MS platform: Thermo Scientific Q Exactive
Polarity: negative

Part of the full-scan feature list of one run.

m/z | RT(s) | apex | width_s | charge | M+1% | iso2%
267.233 | 578 | 6.1e4 | 7 | - | - | -
102.056 | 578 | 5.6e4 | 50 | - | - | -
213.150 | 578 | 5.6e4 | 27 | - | - | -
134.973 | 578 | 5.5e4 | 13 | - | - | -
310.042 | 578 | 4.9e4 | 11 | - | - | -
358.047 | 578 | 4.7e4 | 10 | - | - | -
421.227 | 578 | 4.6e4 | 10 | - | - | -
204.055 | 579 | 1.3e5 | 20 | - | - | -
190.043 | 579 | 8.0e4 | 15 | - | - | -
114.936 | 579 | 7.3e4 | 23 | - | - | -
120.057 | 579 | 4.5e4 | 13 | - | - | -
228.064 | 580 | 1.5e5 | 14 | - | - | -
268.122 | 580 | 1.4e5 | 14 | - | - | -
120.020 | 580 | 7.7e4 | 17 | - | - | -
448.196 | 580 | 7.1e4 | 10 | - | - | -
129.050 | 580 | 6.9e4 | 17 | - | - | -
365.167 | 580 | 6.6e4 | 13 | - | - | -
145.070 | 580 | 4.4e4 | 68 | - | - | -
214.070 | 582 | 2.9e5 | 15 | - | - | -
133.095 | 582 | 1.4e5 | 14 | - | - | -
246.028 | 582 | 1.3e5 | 17 | - | - | -
269.249 | 582 | 1.0e5 | 18 | - | - | -
227.075 | 582 | 5.9e4 | 7 | - | - | -
294.011 | 582 | 5.0e4 | 7 | - | - | -
89.926 | 582 | 4.7e4 | 10 | - | - | -
116.044 | 582 | 4.4e4 | 44 | - | - | -
160.935 | 582 | 4.0e4 | 25 | - | - | -
212.189 | 582 | 3.7e4 | 15 | - | - | -
140.963 | 583 | 1.6e5 | 17 | - | - | -
143.991 | 583 | 1.2e5 | 58 | - | - | -
343.173 | 583 | 7.0e4 | 11 | - | - | -
134.024 | 583 | 6.8e4 | 11 | - | - | -
115.007 | 583 | 6.5e4 | 11 | - | - | -
222.937 | 583 | 6.2e4 | 21 | - | - | -
147.946 | 583 | 6.0e4 | 15 | - | - | -
328.069 | 583 | 5.3e4 | 20 | - | - | -
180.041 | 583 | 4.8e4 | 18 | - | - | -
289.080 | 583 | 4.5e4 | 17 | - | - | -
84.009 | 583 | 4.1e4 | 25 | - | - | -
248.024 | 583 | 4.0e4 | 11 | - | - | -
223.028 | 583 | 3.7e4 | 30 | - | - | -
116.973 | 585 | 1.6e5 | 83 | - | - | -
138.988 | 585 | 8.7e4 | 20 | - | - | -
131.071 | 586 | 9.2e4 | 108 | - | - | -
370.080 | 586 | 4.2e4 | 14 | - | - | -
136.016 | 586 | 4.0e4 | 24 | - | - | -
154.062 | 586 | 3.9e4 | 23 | - | - | -
286.974 | 587 | 8.0e4 | 34 | - | - | -
228.205 | 587 | 4.8e4 | 30 | - | - | -
146.046 | 587 | 4.7e4 | 13 | - | - | -
133.050 | 589 | 1.4e5 | 37 | - | - | -
128.072 | 589 | 1.1e5 | 58 | - | - | -
117.056 | 589 | 9.4e4 | 68 | - | - | -
158.939 | 589 | 7.8e4 | 14 | - | - | -
215.129 | 589 | 6.3e4 | 16 | - | - | -
98.949 | 589 | 4.1e4 | 13 | - | - | -
294.904 | 590 | 4.9e4 | 41 | - | - | -
175.984 | 590 | 4.8e4 | 21 | - | - | -
283.029 | 590 | 4.5e4 | 27 | - | - | -
310.935 | 590 | 3.9e4 | 31 | - | - | -
301.121 | 592 | 8.7e4 | 11 | - | - | -
240.964 | 592 | 5.1e4 | 33 | - | - | -
220.945 | 592 | 3.8e4 | 44 | - | - | -
140.964 | 594 | 1.8e5 | 18 | - | - | -
207.945 | 594 | 5.1e4 | 27 | - | - | -
103.004 | 594 | 4.4e4 | 44 | - | - | -
359.973 | 594 | 4.0e4 | 19 | - | - | -
216.901 | 594 | 3.9e4 | 24 | - | - | -
147.986 | 596 | 2.2e5 | 10 | - | - | -
188.036 | 596 | 1.6e5 | 23 | - | - | -
294.001 | 596 | 6.9e4 | 17 | - | - | -
172.098 | 596 | 3.8e4 | 54 | - | - | -
105.989 | 597 | 3.7e5 | 132 | - | - | -
233.021 | 597 | 2.7e5 | 20 | - | - | -
270.040 | 597 | 7.6e4 | 17 | - | - | -
159.086 | 597 | 6.4e4 | 53 | - | - | -
319.077 | 599 | 1.6e5 | 16 | - | - | -
149.043 | 599 | 1.4e5 | 21 | - | - | -
232.026 | 599 | 8.2e4 | 34 | - | - | -
222.012 | 599 | 7.4e4 | 21 | - | - | -
306.033 | 599 | 7.3e4 | 17 | - | - | -
235.974 | 599 | 6.9e4 | 29 | - | - | -
326.002 | 599 | 6.3e4 | 17 | - | - | -
336.011 | 599 | 3.7e4 | 20 | - | - | -
324.006 | 600 | 1.1e5 | 21 | - | - | -
149.041 | 600 | 6.8e4 | 23 | - | - | -
264.023 | 600 | 6.0e4 | 20 | - | - | -
290.056 | 600 | 5.6e4 | 16 | - | - | -
346.026 | 600 | 4.6e4 | 14 | - | - | -
140.964 | 602 | 1.6e5 | 11 | - | - | -
223.020 | 602 | 1.6e5 | 34 | - | - | -
206.002 | 602 | 1.1e5 | 20 | - | - | -
202.029 | 602 | 7.5e4 | 33 | - | - | -
234.976 | 603 | 3.8e5 | 38 | - | - | -
147.987 | 603 | 2.0e5 | 11 | - | - | -
148.102 | 603 | 1.9e5 | 16 | - | - | -
115.004 | 603 | 1.3e5 | 10 | - | - | -
100.040 | 603 | 1.1e5 | 33 | - | - | -
123.989 | 603 | 1.0e5 | 41 | - | - | -
126.020 | 603 | 7.9e4 | 30 | - | - | -
